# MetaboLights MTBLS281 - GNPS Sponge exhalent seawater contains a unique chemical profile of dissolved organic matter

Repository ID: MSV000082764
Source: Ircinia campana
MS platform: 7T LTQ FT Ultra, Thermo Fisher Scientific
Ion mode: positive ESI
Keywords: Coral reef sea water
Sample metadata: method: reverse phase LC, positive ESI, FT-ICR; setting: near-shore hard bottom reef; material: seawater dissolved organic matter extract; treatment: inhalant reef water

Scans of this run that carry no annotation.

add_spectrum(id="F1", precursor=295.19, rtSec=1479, MZ=np.array([226.942, 235.082, 236.062, 237.936, 249.167, 250.217, 251.149, 253.130, 254.075, 258.999, 267.047, 277.046, 278.133, 295.189]), i=np.array([16, 11, 16, 8, 10, 18, 16, 8, 7, 10, 8, 100, 23, 38]))

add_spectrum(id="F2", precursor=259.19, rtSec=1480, MZ=np.array([185.125, 200.188, 201.036, 213.116, 215.269, 217.144, 227.135, 229.111, 231.140, 240.196, 241.047, 242.112, 243.142, 244.106]), i=np.array([7, 11, 5, 9, 6, 10, 7, 8, 18, 4, 100, 15, 3, 6]))

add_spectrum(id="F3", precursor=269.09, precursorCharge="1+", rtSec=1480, MZ=np.array([155.007, 193.993, 194.940, 207.175, 210.081, 213.041, 223.105, 227.194, 233.230, 241.052, 250.158, 251.076, 251.994, 253.093]), i=np.array([4, 33, 100, 4, 4, 6, 9, 6, 11, 14, 7, 67, 10, 4]))

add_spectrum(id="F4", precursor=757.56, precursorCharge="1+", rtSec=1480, MZ=np.array([377.031, 495.197, 496.707, 597.156, 629.114, 632.165, 657.197, 671.317, 685.243, 699.421, 711.094, 721.831, 739.407, 740.213]), i=np.array([12, 13, 13, 15, 39, 13, 22, 20, 14, 23, 37, 22, 100, 20]))

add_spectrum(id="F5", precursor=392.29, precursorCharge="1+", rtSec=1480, MZ=np.array([149.030, 149.924, 180.063, 240.158, 279.250, 279.928, 290.832, 332.201, 346.121, 348.063, 356.112, 373.819, 374.342, 375.192]), i=np.array([61, 50, 45, 27, 21, 57, 21, 20, 57, 72, 81, 96, 100, 30]))

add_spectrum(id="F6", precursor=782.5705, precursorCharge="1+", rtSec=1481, MZ=np.array([333.410, 461.149, 461.966, 481.707, 534.914, 537.284, 553.490, 580.583, 668.514, 674.701, 715.134, 737.225, 739.305, 765.288]), i=np.array([13, 21, 38, 39, 26, 13, 36, 23, 15, 25, 32, 18, 55, 100]))

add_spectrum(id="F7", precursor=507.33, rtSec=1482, MZ=np.array([332.231, 381.069, 388.736, 410.475, 421.332, 422.435, 445.425, 461.203, 463.016, 464.512, 471.289, 488.732, 489.253, 489.773]), i=np.array([19, 27, 23, 24, 22, 26, 30, 19, 28, 14, 15, 82, 100, 24]))

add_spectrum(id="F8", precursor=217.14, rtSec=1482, MZ=np.array([122.946, 129.130, 158.098, 161.057, 174.187, 175.049, 175.956, 181.117, 187.052, 188.093, 189.080, 198.980, 200.141, 203.112]), i=np.array([4, 5, 4, 11, 3, 11, 13, 9, 4, 3, 19, 100, 15, 4]))

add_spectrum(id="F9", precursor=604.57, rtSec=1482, MZ=np.array([311.140, 453.475, 473.254, 484.224, 488.236, 522.385, 530.015, 542.836, 546.192, 559.278, 586.280, 587.206, 588.011, 595.331]), i=np.array([22, 16, 20, 12, 15, 25, 19, 27, 40, 16, 100, 20, 13, 13]))

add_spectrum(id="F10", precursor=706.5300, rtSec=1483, MZ=np.array([428.259, 493.258, 501.396, 522.056, 618.234, 626.824, 642.157, 646.839, 663.350, 677.365, 679.373, 688.269, 689.100, 689.655]), i=np.array([36, 33, 40, 32, 52, 36, 54, 31, 65, 35, 53, 100, 100, 41]))

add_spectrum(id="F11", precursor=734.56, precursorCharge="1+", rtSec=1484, MZ=np.array([256.157, 465.064, 575.267, 618.787, 645.146, 653.349, 653.885, 665.844, 688.791, 689.763, 698.285, 716.091, 717.182, 717.770]), i=np.array([14, 17, 14, 33, 13, 24, 20, 21, 18, 15, 34, 100, 40, 35]))

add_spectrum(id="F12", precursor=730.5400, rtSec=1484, MZ=np.array([373.083, 374.071, 384.155, 481.216, 484.429, 608.202, 617.511, 625.253, 645.397, 651.165, 670.072, 687.188, 692.343, 712.106]), i=np.array([10, 10, 11, 17, 13, 10, 13, 20, 14, 13, 10, 33, 14, 100]))

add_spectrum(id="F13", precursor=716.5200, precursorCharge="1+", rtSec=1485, MZ=np.array([395.232, 452.177, 456.004, 482.883, 499.311, 508.364, 575.418, 615.196, 648.918, 669.998, 672.296, 680.058, 698.342]), i=np.array([4, 3, 4, 12, 4, 4, 100, 7, 6, 3, 5, 9, 8]))

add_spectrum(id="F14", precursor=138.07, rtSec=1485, MZ=np.array([93.990, 95.997, 96.945, 110.017, 111.075, 119.966, 121.023]), i=np.array([5, 100, 77, 53, 4, 29, 23]))

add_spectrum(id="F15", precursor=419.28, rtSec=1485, MZ=np.array([234.912, 281.085, 291.120, 293.078, 299.057, 321.360, 355.332, 359.372, 373.210, 375.181, 376.191, 391.248, 401.184, 402.230]), i=np.array([11, 15, 17, 75, 18, 14, 13, 15, 31, 35, 11, 26, 100, 19]))

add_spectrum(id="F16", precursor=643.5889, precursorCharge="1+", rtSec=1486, MZ=np.array([283.050, 379.157, 390.908, 417.163, 483.126, 585.268, 597.041, 615.470, 616.728, 624.900, 625.633, 626.279, 627.634, 643.584]), i=np.array([30, 31, 33, 35, 35, 38, 40, 40, 29, 59, 30, 100, 58, 52]))

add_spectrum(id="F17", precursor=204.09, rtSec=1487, MZ=np.array([125.941, 137.870, 143.989, 160.060, 162.073, 162.949, 167.982, 176.107, 185.957, 186.972, 189.031]), i=np.array([63, 13, 4, 3, 7, 4, 42, 6, 100, 5, 7]))

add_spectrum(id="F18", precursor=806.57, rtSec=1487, MZ=np.array([462.118, 487.944, 551.078, 598.134, 605.096, 616.406, 667.193, 688.297, 699.637, 721.872, 734.364, 759.741, 788.274, 789.109]), i=np.array([47, 19, 26, 12, 21, 27, 12, 10, 26, 14, 11, 15, 70, 100]))

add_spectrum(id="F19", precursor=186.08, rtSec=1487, MZ=np.array([59.926, 126.000, 126.969, 130.079, 137.978, 139.999, 142.047, 143.116, 144.029, 158.078, 167.926, 169.164, 171.031]), i=np.array([4, 12, 12, 5, 9, 9, 3, 4, 27, 5, 100, 8, 4]))

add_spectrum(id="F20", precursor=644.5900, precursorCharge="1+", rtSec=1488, MZ=np.array([255.231, 413.920, 517.305, 558.394, 563.690, 583.260, 585.052, 594.889, 600.213, 601.272, 608.154, 614.952, 626.350, 627.180]), i=np.array([15, 22, 32, 20, 48, 19, 18, 21, 51, 31, 18, 27, 100, 81]))

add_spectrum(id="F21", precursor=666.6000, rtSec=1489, MZ=np.array([317.371, 389.284, 473.352, 524.392, 590.723, 601.331, 601.934, 604.220, 623.102, 631.221, 634.011, 634.893, 648.246, 649.173]), i=np.array([34, 28, 42, 32, 43, 35, 35, 61, 26, 100, 34, 26, 51, 78]))

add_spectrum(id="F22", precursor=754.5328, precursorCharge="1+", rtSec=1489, MZ=np.array([241.263, 460.354, 549.576, 571.545, 579.065, 580.221, 596.984, 691.512, 694.457, 695.331, 710.583, 736.516, 737.096, 754.543]), i=np.array([5, 6, 13, 35, 6, 6, 9, 4, 4, 100, 6, 6, 12, 8]))

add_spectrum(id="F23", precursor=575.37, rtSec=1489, MZ=np.array([250.228, 334.968, 429.129, 430.391, 438.240, 484.281, 486.436, 507.019, 529.015, 531.391, 539.136, 556.681, 557.333, 557.939]), i=np.array([32, 38, 33, 35, 34, 34, 33, 69, 48, 45, 100, 53, 89, 38]))

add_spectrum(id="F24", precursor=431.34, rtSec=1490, MZ=np.array([285.083, 293.107, 331.260, 362.813, 369.362, 371.242, 373.211, 385.475, 387.210, 388.099, 395.219, 413.187, 414.129, 415.075]), i=np.array([4, 4, 5, 3, 4, 4, 5, 4, 5, 4, 10, 100, 11, 4]))

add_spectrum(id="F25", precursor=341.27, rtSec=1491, MZ=np.array([242.099, 281.062, 285.073, 295.175, 296.069, 297.227, 299.194, 305.073, 312.178, 313.036, 314.119, 323.102, 324.165, 326.339]), i=np.array([13, 20, 13, 23, 12, 22, 18, 11, 11, 24, 13, 100, 56, 13]))

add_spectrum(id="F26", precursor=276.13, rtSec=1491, MZ=np.array([186.083, 190.179, 202.085, 203.007, 214.236, 217.215, 230.244, 232.186, 233.151, 245.084, 248.062, 257.030, 258.093, 259.158]), i=np.array([10, 8, 7, 13, 8, 10, 20, 8, 19, 10, 16, 8, 100, 19]))

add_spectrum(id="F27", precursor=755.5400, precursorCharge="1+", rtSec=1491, MZ=np.array([316.137, 566.991, 572.471, 596.164, 631.532, 636.873, 695.566, 696.360, 709.346, 710.905, 717.013, 719.279, 737.387, 738.210]), i=np.array([12, 19, 15, 16, 14, 28, 15, 100, 18, 13, 10, 11, 45, 22]))

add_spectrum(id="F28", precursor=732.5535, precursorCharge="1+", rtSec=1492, MZ=np.array([297.261, 357.161, 392.878, 476.505, 477.285, 512.172, 516.977, 623.273, 654.071, 689.245, 696.992, 710.054, 714.535, 715.653]), i=np.array([75, 100, 84, 61, 96, 55, 84, 88, 68, 71, 56, 84, 67, 94]))

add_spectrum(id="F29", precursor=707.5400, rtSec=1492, MZ=np.array([414.122, 418.169, 425.151, 522.931, 570.723, 597.409, 601.209, 603.287, 609.203, 619.081, 622.366, 627.111, 670.998, 689.163]), i=np.array([22, 20, 19, 30, 17, 19, 22, 24, 36, 25, 18, 32, 22, 100]))

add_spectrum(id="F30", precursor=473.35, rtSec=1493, MZ=np.array([291.029, 347.269, 377.226, 412.181, 413.236, 429.060, 430.211, 431.240, 432.052, 437.130, 438.332, 454.129, 455.145, 456.095]), i=np.array([7, 11, 8, 7, 95, 8, 8, 100, 10, 11, 6, 5, 39, 18]))

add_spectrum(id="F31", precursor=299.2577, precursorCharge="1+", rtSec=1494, MZ=np.array([226.075, 238.939, 240.037, 253.109, 254.284, 256.201, 257.166, 263.322, 267.023, 271.138, 272.222, 281.111, 282.062, 283.021]), i=np.array([3, 6, 4, 3, 4, 6, 7, 6, 5, 5, 5, 100, 12, 4]))

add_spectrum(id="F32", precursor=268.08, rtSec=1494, MZ=np.array([193.928, 208.148, 226.199, 227.045, 250.058, 253.086]), i=np.array([100, 3, 3, 3, 13, 3]))

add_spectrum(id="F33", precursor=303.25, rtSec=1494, MZ=np.array([243.137, 245.297, 257.135, 259.256, 261.180, 285.163, 286.152]), i=np.array([4, 3, 8, 4, 3, 100, 10]))

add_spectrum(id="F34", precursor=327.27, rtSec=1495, MZ=np.array([111.107, 200.125, 211.178, 214.998, 267.127, 270.288, 281.163, 282.032, 284.167, 291.171, 299.222, 300.280, 309.219, 310.152]), i=np.array([5, 6, 5, 5, 8, 5, 14, 6, 5, 5, 9, 5, 100, 8]))

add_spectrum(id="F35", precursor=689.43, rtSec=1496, MZ=np.array([352.350, 513.272, 549.917, 550.983, 561.292, 577.342, 623.206, 643.289, 647.693, 653.269, 661.450, 670.331, 671.087, 672.083]), i=np.array([24, 20, 22, 36, 26, 45, 51, 37, 29, 90, 64, 22, 100, 78]))

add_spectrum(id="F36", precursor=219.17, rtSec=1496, MZ=np.array([133.146, 135.087, 145.081, 149.118, 161.101, 174.160, 176.098, 176.940, 178.031, 190.973, 201.115, 201.952, 203.105, 204.144]), i=np.array([5, 5, 7, 7, 9, 5, 4, 9, 7, 9, 24, 10, 100, 5]))

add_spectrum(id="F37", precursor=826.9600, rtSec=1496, MZ=np.array([342.970, 393.262, 462.316, 471.056, 570.358, 714.907, 724.741, 726.315, 739.034, 747.465, 763.975, 768.331, 808.166, 808.794]), i=np.array([33, 28, 21, 23, 38, 21, 22, 24, 32, 24, 26, 46, 100, 45]))

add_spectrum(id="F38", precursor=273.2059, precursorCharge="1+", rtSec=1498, MZ=np.array([185.172, 199.035, 214.147, 215.227, 217.102, 228.112, 231.229, 241.023, 245.178, 255.032, 256.029, 259.255]), i=np.array([5, 51, 4, 4, 9, 3, 6, 100, 6, 18, 6, 4]))

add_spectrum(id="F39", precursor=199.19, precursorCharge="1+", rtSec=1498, MZ=np.array([80.910, 82.964, 94.014, 97.050, 97.949, 111.146, 122.094, 139.095, 141.860, 143.084, 157.200, 171.039, 181.017, 183.924]), i=np.array([42, 50, 22, 35, 31, 19, 19, 22, 19, 23, 24, 38, 100, 20]))

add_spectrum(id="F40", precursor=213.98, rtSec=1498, MZ=np.array([88.011, 119.956, 154.061, 155.132, 158.053, 167.013, 168.019, 171.109, 171.992, 172.827, 184.027, 186.119, 196.147, 197.116]), i=np.array([15, 9, 11, 13, 31, 10, 33, 10, 35, 100, 12, 29, 74, 18]))

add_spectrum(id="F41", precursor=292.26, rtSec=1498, MZ=np.array([219.185, 232.011, 246.130, 249.075, 256.199, 264.187, 274.153, 275.310]), i=np.array([100, 3, 5, 3, 3, 4, 23, 12]))

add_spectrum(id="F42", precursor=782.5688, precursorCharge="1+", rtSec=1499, MZ=np.array([358.003, 394.872, 456.215, 484.320, 498.283, 501.173, 518.020, 560.535, 619.433, 636.153, 684.255, 701.972, 746.414, 764.141]), i=np.array([23, 15, 24, 24, 14, 37, 37, 15, 20, 15, 23, 33, 17, 100]))

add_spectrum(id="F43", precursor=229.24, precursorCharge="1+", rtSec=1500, MZ=np.array([87.940, 101.999, 115.911, 150.979, 159.193, 172.973, 183.056, 187.014, 188.168, 193.240, 201.117, 211.074, 212.005, 214.110]), i=np.array([13, 8, 24, 12, 11, 9, 11, 13, 9, 10, 44, 100, 29, 10]))

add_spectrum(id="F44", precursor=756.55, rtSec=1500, MZ=np.array([464.364, 481.344, 511.079, 551.660, 586.901, 631.427, 646.966, 693.580, 696.258, 697.314, 720.052, 721.337, 725.345, 726.799]), i=np.array([30, 33, 48, 27, 51, 38, 44, 32, 100, 35, 35, 30, 50, 37]))

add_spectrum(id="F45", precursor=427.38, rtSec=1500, MZ=np.array([261.189, 268.915, 287.198, 301.121, 363.106, 367.169, 381.123, 382.268, 383.279, 390.807, 392.153, 399.205, 409.096, 410.303]), i=np.array([11, 52, 23, 21, 16, 15, 12, 15, 18, 14, 13, 16, 100, 46]))

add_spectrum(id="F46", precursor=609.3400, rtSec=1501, MZ=np.array([208.037, 373.416, 483.116, 494.392, 499.506, 548.816, 550.417, 555.284, 565.220, 572.949, 581.035, 591.129, 592.124, 609.332]), i=np.array([14, 24, 15, 19, 14, 18, 15, 15, 17, 18, 22, 57, 16, 100]))

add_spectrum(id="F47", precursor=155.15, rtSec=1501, MZ=np.array([58.969, 69.943, 84.933, 95.079, 95.858, 98.136, 98.914, 109.056, 111.998, 113.093, 113.948, 126.948, 136.940, 138.111]), i=np.array([14, 3, 3, 3, 6, 7, 3, 12, 11, 38, 100, 55, 49, 18]))

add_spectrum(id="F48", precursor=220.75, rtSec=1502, MZ=np.array([150.110, 162.137, 164.083, 174.172, 174.969, 177.159, 178.055, 178.984, 192.030, 193.070, 202.004, 203.043, 204.193, 205.172]), i=np.array([12, 14, 12, 15, 15, 18, 32, 39, 22, 15, 100, 91, 61, 23]))

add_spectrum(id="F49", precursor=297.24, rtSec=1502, MZ=np.array([237.238, 238.205, 239.247, 251.101, 252.096, 253.158, 254.055, 256.096, 261.028, 269.103, 269.980, 279.123, 280.031, 281.156]), i=np.array([7, 8, 8, 11, 16, 13, 7, 15, 11, 10, 10, 100, 20, 8]))

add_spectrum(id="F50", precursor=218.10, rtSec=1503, MZ=np.array([125.968, 157.951, 162.079, 168.019, 174.107, 175.067, 175.964, 177.051, 186.049, 189.974, 199.030, 200.005, 201.044, 203.110]), i=np.array([53, 22, 11, 54, 12, 13, 25, 55, 52, 23, 13, 100, 18, 18]))

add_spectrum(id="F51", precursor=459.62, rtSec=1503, MZ=np.array([325.402, 332.066, 345.284, 350.219, 375.167, 398.040, 399.265, 403.113, 414.313, 415.285, 416.371, 423.319, 441.075, 442.203]), i=np.array([12, 16, 14, 11, 14, 18, 21, 12, 12, 47, 13, 15, 82, 100]))

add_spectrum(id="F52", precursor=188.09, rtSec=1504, MZ=np.array([83.936, 109.944, 110.995, 119.054, 125.920, 128.993, 131.148, 145.142, 146.000, 147.159, 155.971, 159.986, 161.109, 169.993]), i=np.array([7, 5, 10, 5, 38, 9, 6, 6, 11, 21, 14, 20, 8, 100]))

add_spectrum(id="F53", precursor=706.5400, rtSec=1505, MZ=np.array([397.316, 398.041, 409.287, 445.349, 468.245, 481.954, 518.971, 626.472, 646.435, 647.354, 665.380, 675.820, 688.353, 689.004]), i=np.array([54, 55, 24, 30, 41, 37, 21, 32, 34, 28, 42, 35, 100, 65]))

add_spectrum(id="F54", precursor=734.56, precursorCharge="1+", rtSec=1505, MZ=np.array([376.436, 441.210, 478.478, 498.132, 548.691, 550.577, 598.794, 613.724, 655.497, 662.406, 666.215, 702.667, 716.188, 716.919]), i=np.array([40, 59, 36, 39, 62, 54, 46, 51, 33, 45, 36, 44, 100, 88]))

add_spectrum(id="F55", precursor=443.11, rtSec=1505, MZ=np.array([255.281, 279.233, 297.203, 315.052, 351.151, 363.363, 369.418, 383.121, 397.149, 398.225, 412.270, 424.182, 425.055, 425.867]), i=np.array([33, 14, 13, 73, 16, 15, 15, 20, 21, 23, 13, 76, 100, 12]))

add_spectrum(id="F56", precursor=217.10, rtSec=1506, MZ=np.array([80.867, 147.066, 158.141, 159.050, 160.089, 171.023, 173.063, 174.109, 175.071, 176.061, 189.026, 189.993, 199.117, 200.147]), i=np.array([21, 12, 14, 15, 17, 13, 19, 29, 56, 44, 90, 13, 100, 53]))

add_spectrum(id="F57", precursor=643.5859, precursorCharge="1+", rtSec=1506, MZ=np.array([372.383, 410.850, 425.221, 436.152, 452.249, 503.691, 515.168, 563.376, 572.247, 599.448, 611.588, 615.471, 616.345, 625.614]), i=np.array([40, 34, 100, 37, 52, 58, 47, 61, 41, 42, 46, 42, 64, 58]))

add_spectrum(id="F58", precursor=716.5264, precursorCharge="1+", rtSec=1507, MZ=np.array([421.124, 468.155, 512.847, 575.430, 586.350, 634.920, 644.247, 647.983, 654.674, 655.202, 670.036, 698.418, 699.394, 700.402]), i=np.array([4, 5, 4, 100, 7, 5, 5, 9, 4, 11, 11, 5, 14, 5]))

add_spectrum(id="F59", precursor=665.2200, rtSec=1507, MZ=np.array([411.151, 419.034, 425.150, 453.672, 479.300, 512.409, 535.124, 585.126, 592.704, 596.803, 624.150, 646.237, 646.963, 647.539]), i=np.array([26, 36, 28, 29, 26, 53, 27, 29, 35, 66, 35, 71, 100, 27]))

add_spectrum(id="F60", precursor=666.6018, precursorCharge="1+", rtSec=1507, MZ=np.array([215.185, 313.254, 360.806, 388.392, 392.469, 405.228, 435.309, 471.182, 506.229, 550.747, 599.137, 624.248, 649.200, 650.219]), i=np.array([60, 28, 25, 48, 51, 23, 23, 67, 33, 23, 61, 44, 100, 34]))

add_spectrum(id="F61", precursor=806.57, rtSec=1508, MZ=np.array([352.286, 442.171, 457.075, 469.203, 623.529, 648.454, 684.328, 686.073, 690.065, 691.142, 728.150, 744.170, 747.250, 762.649]), i=np.array([100, 38, 26, 17, 15, 60, 26, 28, 29, 31, 40, 23, 49, 44]))

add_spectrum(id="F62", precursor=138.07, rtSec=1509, MZ=np.array([55.930, 69.007, 82.032, 90.886, 109.918, 119.993, 120.908]), i=np.array([80, 71, 41, 10, 74, 100, 85]))

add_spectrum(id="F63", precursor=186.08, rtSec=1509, MZ=np.array([60.026, 113.900, 123.995, 125.991, 127.111, 130.163, 137.928, 141.993, 143.998, 157.993, 167.954, 169.000]), i=np.array([5, 3, 5, 24, 5, 3, 6, 3, 27, 5, 100, 3]))

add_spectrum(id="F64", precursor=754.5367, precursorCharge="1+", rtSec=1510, MZ=np.array([361.243, 419.508, 439.351, 481.175, 543.256, 549.317, 571.555, 599.199, 659.923, 669.229, 695.367, 711.337, 736.162]), i=np.array([5, 6, 5, 6, 6, 11, 20, 3, 3, 4, 100, 8, 10]))

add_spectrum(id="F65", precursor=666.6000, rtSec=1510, MZ=np.array([270.022, 372.050, 386.849, 414.508, 433.404, 438.231, 528.391, 530.253, 539.423, 585.221, 590.387, 622.618, 647.698, 648.632]), i=np.array([38, 58, 39, 29, 62, 34, 34, 28, 37, 43, 49, 92, 95, 100]))

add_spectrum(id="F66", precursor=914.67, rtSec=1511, MZ=np.array([440.226, 445.545, 492.002, 595.325, 667.317, 679.515, 708.111, 724.931, 731.335, 752.561, 772.259, 795.000, 856.577, 883.906]), i=np.array([53, 37, 37, 85, 88, 68, 38, 68, 53, 49, 76, 64, 100, 75]))

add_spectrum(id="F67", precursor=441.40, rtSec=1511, MZ=np.array([276.245, 314.071, 320.185, 379.206, 381.248, 382.090, 382.860, 395.117, 397.241, 398.115, 404.995, 414.094, 423.157, 424.109]), i=np.array([19, 16, 18, 15, 39, 23, 21, 45, 40, 44, 36, 20, 100, 44]))

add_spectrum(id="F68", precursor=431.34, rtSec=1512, MZ=np.array([277.291, 359.275, 363.187, 369.248, 371.091, 373.209, 385.238, 386.159, 387.178, 388.266, 403.150, 404.276, 413.177, 414.071]), i=np.array([3, 4, 7, 4, 6, 7, 3, 3, 4, 8, 5, 4, 100, 8]))

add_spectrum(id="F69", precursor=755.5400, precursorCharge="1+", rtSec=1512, MZ=np.array([510.304, 572.364, 596.097, 647.827, 675.213, 687.076, 695.289, 695.982, 696.537, 711.412, 712.252, 714.130, 717.259, 720.649]), i=np.array([16, 32, 17, 20, 16, 31, 41, 61, 100, 27, 21, 39, 19, 24]))

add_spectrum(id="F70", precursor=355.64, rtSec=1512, MZ=np.array([256.178, 295.194, 296.210, 297.324, 308.997, 311.235, 312.207, 313.197, 314.188, 319.302, 332.075, 337.247, 338.163, 339.096]), i=np.array([11, 12, 31, 10, 16, 24, 12, 14, 100, 13, 24, 80, 39, 10]))

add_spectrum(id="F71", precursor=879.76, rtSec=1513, MZ=np.array([281.194, 383.009, 562.413, 589.231, 592.393, 608.030, 609.615, 631.307, 662.065, 761.323, 763.375, 819.060, 836.431, 862.023]), i=np.array([41, 43, 45, 64, 46, 35, 35, 52, 63, 55, 74, 100, 40, 81]))

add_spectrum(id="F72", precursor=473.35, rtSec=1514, MZ=np.array([298.310, 384.157, 401.186, 405.044, 413.310, 413.890, 429.100, 430.323, 431.297, 437.037, 445.241, 454.107, 455.137, 456.251]), i=np.array([7, 7, 6, 7, 83, 7, 15, 21, 100, 8, 6, 8, 38, 23]))

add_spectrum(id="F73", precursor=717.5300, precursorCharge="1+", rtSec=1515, MZ=np.array([357.398, 365.384, 414.491, 552.459, 576.497, 589.354, 611.149, 613.811, 630.735, 634.886, 657.127, 699.370, 704.811, 708.798]), i=np.array([17, 13, 15, 24, 100, 18, 13, 16, 14, 19, 19, 65, 17, 16]))

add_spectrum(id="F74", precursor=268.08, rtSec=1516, MZ=np.array([193.978, 209.078, 224.132, 225.011, 226.155, 226.915, 240.258, 250.135, 251.075, 253.226]), i=np.array([100, 6, 3, 5, 6, 7, 5, 24, 6, 6]))

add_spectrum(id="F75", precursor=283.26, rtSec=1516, MZ=np.array([134.970, 149.082, 187.033, 223.111, 224.217, 225.020, 237.178, 241.111, 247.208, 251.271, 255.288, 256.121, 265.141, 266.113]), i=np.array([9, 9, 7, 16, 7, 9, 14, 11, 11, 16, 26, 9, 100, 19]))

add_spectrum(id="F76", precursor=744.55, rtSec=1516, MZ=np.array([422.252, 600.338, 628.996, 630.293, 664.400, 697.907, 700.424, 707.010, 708.494, 712.988, 717.172, 717.706, 726.226, 726.969]), i=np.array([40, 22, 26, 23, 27, 24, 25, 28, 28, 22, 34, 65, 100, 56]))

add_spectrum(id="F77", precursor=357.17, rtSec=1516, MZ=np.array([257.098, 285.087, 297.143, 298.120, 299.080, 301.057, 301.857, 315.250, 329.080, 332.827, 338.195, 339.164, 340.207, 341.174]), i=np.array([7, 9, 10, 7, 6, 100, 6, 44, 14, 10, 22, 69, 12, 7]))

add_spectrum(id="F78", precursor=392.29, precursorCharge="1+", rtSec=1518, MZ=np.array([148.977, 150.011, 187.227, 280.103, 290.176, 321.205, 332.039, 346.234, 347.122, 347.953, 359.233, 360.101, 374.372, 375.161]), i=np.array([63, 27, 12, 12, 19, 23, 17, 13, 32, 41, 13, 26, 100, 52]))

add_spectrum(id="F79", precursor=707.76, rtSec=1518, MZ=np.array([279.016, 420.327, 455.388, 554.527, 562.234, 627.937, 663.234, 664.410, 671.308, 674.631, 689.187, 689.976, 690.514, 695.641]), i=np.array([32, 31, 27, 28, 26, 49, 35, 47, 31, 41, 100, 93, 41, 67]))

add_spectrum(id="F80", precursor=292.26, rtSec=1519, MZ=np.array([219.122, 232.112, 234.088, 246.227, 248.147, 249.041, 255.822, 264.198, 274.088, 275.066]), i=np.array([100, 7, 4, 6, 5, 5, 3, 7, 23, 14]))

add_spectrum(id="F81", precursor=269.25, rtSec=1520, MZ=np.array([110.876, 153.083, 170.995, 195.056, 210.083, 213.191, 219.101, 227.066, 233.202, 237.122, 241.129, 242.147, 251.085, 251.944]), i=np.array([8, 7, 9, 27, 13, 11, 43, 26, 11, 100, 22, 14, 100, 17]))

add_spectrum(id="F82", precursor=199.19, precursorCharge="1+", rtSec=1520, MZ=np.array([80.909, 82.926, 84.003, 96.984, 107.911, 111.025, 114.033, 121.038, 122.024, 139.044, 149.081, 157.043, 181.091, 182.001]), i=np.array([24, 22, 11, 19, 10, 13, 10, 14, 12, 11, 11, 16, 100, 16]))

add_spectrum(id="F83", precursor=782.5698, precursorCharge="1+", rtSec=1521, MZ=np.array([362.092, 376.135, 409.182, 489.718, 493.371, 633.161, 636.431, 646.286, 666.555, 697.142, 701.243, 724.596, 759.088, 764.004]), i=np.array([18, 15, 16, 14, 17, 14, 46, 13, 17, 18, 12, 23, 43, 100]))

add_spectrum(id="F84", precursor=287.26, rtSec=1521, MZ=np.array([214.182, 227.127, 227.971, 229.207, 241.164, 243.168, 244.079, 245.290, 251.055, 255.136, 259.215, 260.000, 269.104, 270.209]), i=np.array([7, 7, 8, 10, 11, 13, 9, 8, 10, 9, 15, 7, 100, 22]))

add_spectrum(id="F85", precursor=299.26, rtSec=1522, MZ=np.array([239.198, 240.137, 241.095, 253.157, 253.925, 255.126, 255.977, 257.178, 257.935, 263.211, 271.140, 272.036, 281.100, 282.097]), i=np.array([8, 12, 12, 8, 7, 16, 7, 11, 6, 18, 13, 11, 100, 23]))

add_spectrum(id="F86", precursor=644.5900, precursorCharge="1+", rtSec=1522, MZ=np.array([321.380, 444.251, 529.393, 537.097, 569.878, 580.929, 582.491, 598.091, 600.248, 601.455, 609.048, 614.448, 626.240, 626.827]), i=np.array([12, 22, 15, 11, 12, 11, 14, 14, 18, 35, 16, 23, 100, 28]))

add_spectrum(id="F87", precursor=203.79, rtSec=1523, MZ=np.array([125.984, 138.130, 144.014, 145.916, 161.001, 162.013, 163.077, 168.048, 175.033, 176.157, 185.068, 186.027, 186.985, 188.992]), i=np.array([81, 12, 7, 7, 7, 17, 6, 39, 21, 12, 13, 100, 13, 12]))

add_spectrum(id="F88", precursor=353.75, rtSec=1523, MZ=np.array([293.108, 295.108, 307.230, 308.117, 309.088, 310.129, 311.125, 312.063, 313.155, 325.295, 326.133, 330.954, 335.112, 336.192]), i=np.array([5, 12, 5, 5, 6, 6, 4, 6, 100, 4, 7, 32, 22, 28]))

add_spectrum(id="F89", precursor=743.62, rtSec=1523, MZ=np.array([303.106, 329.010, 448.819, 462.163, 467.217, 473.010, 568.307, 617.041, 684.585, 697.037, 697.812, 706.483, 725.302, 726.284]), i=np.array([49, 37, 29, 100, 31, 43, 28, 43, 94, 71, 37, 34, 37, 47]))

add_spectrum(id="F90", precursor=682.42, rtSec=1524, MZ=np.array([367.339, 384.990, 448.358, 490.113, 566.017, 608.084, 622.707, 636.060, 636.790, 649.733, 651.235, 654.882, 664.938, 682.417]), i=np.array([40, 36, 43, 55, 100, 86, 37, 55, 53, 37, 43, 49, 100, 55]))

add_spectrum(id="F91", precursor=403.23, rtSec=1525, MZ=np.array([269.014, 272.990, 328.896, 359.055, 361.080, 384.428, 385.206, 386.190]), i=np.array([6, 8, 100, 7, 10, 4, 12, 4]))
